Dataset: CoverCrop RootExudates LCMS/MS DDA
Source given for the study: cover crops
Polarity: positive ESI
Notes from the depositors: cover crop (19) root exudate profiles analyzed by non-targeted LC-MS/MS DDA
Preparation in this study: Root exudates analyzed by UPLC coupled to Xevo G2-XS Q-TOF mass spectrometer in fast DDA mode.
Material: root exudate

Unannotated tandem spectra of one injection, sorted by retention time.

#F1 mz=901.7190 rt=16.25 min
901.716 → 999
877.256 → 44
729.558 → 44
467.563 → 53
448.013 → 39
340.934 → 47
337.239 → 37
328.306 → 37
209.113 → 37
60.055 → 37

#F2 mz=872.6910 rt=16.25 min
872.699 → 999
858.306 → 278
814.611 → 258
790.605 → 227
787.835 → 392
619.032 → 247
519.404 → 206
513.436 → 227
490.424 → 237
313.071 → 258

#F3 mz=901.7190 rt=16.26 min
901.715 → 999
895.142 → 30
836.456 → 38
752.930 → 38
735.575 → 45
693.499 → 51
664.925 → 31
634.119 → 33
589.555 → 30
577.842 → 64

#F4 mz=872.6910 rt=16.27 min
827.640 → 422
788.488 → 444
656.440 → 999
599.962 → 466
590.500 → 533
571.418 → 488
482.918 → 422
357.155 → 666
323.223 → 799
309.220 → 599

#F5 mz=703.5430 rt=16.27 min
703.553 → 999
698.766 → 137
691.190 → 64
645.585 → 67
619.480 → 103
561.289 → 76
361.051 → 61
317.166 → 64
303.188 → 61
181.088 → 137

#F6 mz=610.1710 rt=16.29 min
610.180 → 134
510.896 → 99
489.055 → 79
415.035 → 181
356.074 → 127
355.073 → 999
341.015 → 73
291.158 → 68
281.049 → 494
221.084 → 190

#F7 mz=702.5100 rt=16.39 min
644.598 → 469
620.937 → 449
587.114 → 408
554.874 → 367
503.299 → 387
496.323 → 999
449.083 → 530
446.369 → 530
407.979 → 367
393.254 → 530

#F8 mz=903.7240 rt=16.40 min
903.727 → 999
876.570 → 48
873.848 → 69
837.551 → 48
832.493 → 52
831.676 → 54
809.967 → 58
487.344 → 44
476.052 → 71
371.244 → 50

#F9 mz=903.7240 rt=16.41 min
903.731 → 999
886.515 → 71
876.608 → 49
819.523 → 51
812.609 → 51
803.891 → 64
729.955 → 54
526.642 → 100
455.042 → 98
301.083 → 64

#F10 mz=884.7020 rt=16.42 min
884.700 → 999
882.918 → 28
839.568 → 32
831.211 → 19
742.709 → 25
637.430 → 18
503.918 → 22
369.226 → 16
311.008 → 20
175.030 → 20

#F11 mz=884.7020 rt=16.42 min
884.695 → 999
830.525 → 15
824.975 → 24
802.564 → 15
783.000 → 48
702.444 → 15
663.961 → 19
630.879 → 18
610.482 → 19
189.159 → 16

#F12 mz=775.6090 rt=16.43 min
758.511 → 999
609.230 → 674
519.404 → 699
365.158 → 649
317.161 → 599
300.997 → 449
209.077 → 500

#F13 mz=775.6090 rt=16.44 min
729.562 → 833
695.473 → 999
611.214 → 833
581.677 → 874
551.727 → 750
480.942 → 874
473.976 → 916

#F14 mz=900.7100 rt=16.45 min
886.203 → 757
819.992 → 757
803.565 → 545
801.578 → 847
800.579 → 545
643.470 → 635
601.059 → 605
514.980 → 757
483.710 → 757
302.690 → 999

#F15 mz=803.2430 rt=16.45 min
803.233 → 999
794.376 → 191
758.609 → 181
719.070 → 302
633.932 → 232
627.707 → 116
544.001 → 322
432.068 → 126
409.775 → 121
365.236 → 191

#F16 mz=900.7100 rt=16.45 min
900.702 → 999
873.589 → 216
811.706 → 188
591.440 → 367
584.953 → 320
554.851 → 169

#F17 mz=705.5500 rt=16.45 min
671.559 → 578
622.959 → 605
622.804 → 999
573.489 → 683
551.505 → 526
545.410 → 578
372.036 → 473
342.108 → 762
299.043 → 500
117.101 → 683

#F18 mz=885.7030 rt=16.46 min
882.648 → 968
841.617 → 718
841.521 → 874
770.662 → 687
699.516 → 843
641.332 → 749
560.343 → 843
558.737 → 874
293.186 → 749
233.046 → 999

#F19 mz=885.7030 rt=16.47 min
885.713 → 999
839.568 → 39
563.368 → 35
533.980 → 98
532.882 → 54
489.685 → 33
461.843 → 33
452.159 → 37
337.142 → 39
200.121 → 39

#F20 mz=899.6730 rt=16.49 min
899.664 → 999
816.358 → 131
799.619 → 117
785.909 → 102
725.492 → 141
685.709 → 165
654.298 → 233
626.860 → 102
592.975 → 131
476.163 → 117

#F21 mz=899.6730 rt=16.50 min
783.573 → 438
684.691 → 351
683.153 → 596
565.999 → 508
559.912 → 561
512.985 → 999
507.871 → 351
489.881 → 351
470.737 → 351
291.093 → 771

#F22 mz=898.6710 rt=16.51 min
898.664 → 999
762.916 → 169
721.535 → 215
643.440 → 154
626.827 → 154
505.868 → 146
488.883 → 200
469.262 → 415
422.882 → 146
354.882 → 154

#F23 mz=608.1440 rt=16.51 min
598.074 → 466
582.421 → 555
573.518 → 511
495.185 → 511
355.078 → 466
273.297 → 622
226.947 → 533
210.979 → 444
200.958 → 577
159.973 → 999

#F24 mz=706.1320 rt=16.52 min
706.142 → 999
666.605 → 49
656.962 → 61
621.811 → 209
607.920 → 120
579.443 → 52
509.280 → 96
467.074 → 49
439.789 → 71
226.957 → 47

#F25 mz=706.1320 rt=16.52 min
689.461 → 493
663.474 → 999
663.449 → 366
514.356 → 380
459.018 → 380
435.944 → 634
434.996 → 366
367.960 → 464
298.969 → 324
276.017 → 338

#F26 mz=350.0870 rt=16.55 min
309.090 → 23
269.065 → 99
268.062 → 999
251.036 → 28
227.036 → 129
211.005 → 106
210.009 → 101

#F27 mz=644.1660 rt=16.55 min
521.119 → 84
521.102 → 169
400.017 → 100
398.024 → 999
357.998 → 47
357.001 → 265
310.094 → 77
309.097 → 86
309.082 → 57
268.066 → 124

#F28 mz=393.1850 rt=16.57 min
334.845 → 367
311.831 → 401
310.874 → 999
310.860 → 376
290.831 → 296
290.818 → 307
264.843 → 318
248.812 → 334
216.934 → 588
189.876 → 270

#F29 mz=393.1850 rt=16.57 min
350.782 → 111
334.843 → 306
312.833 → 349
311.817 → 209
310.886 → 255
310.872 → 999
310.850 → 333
294.832 → 126
291.849 → 165
282.884 → 203
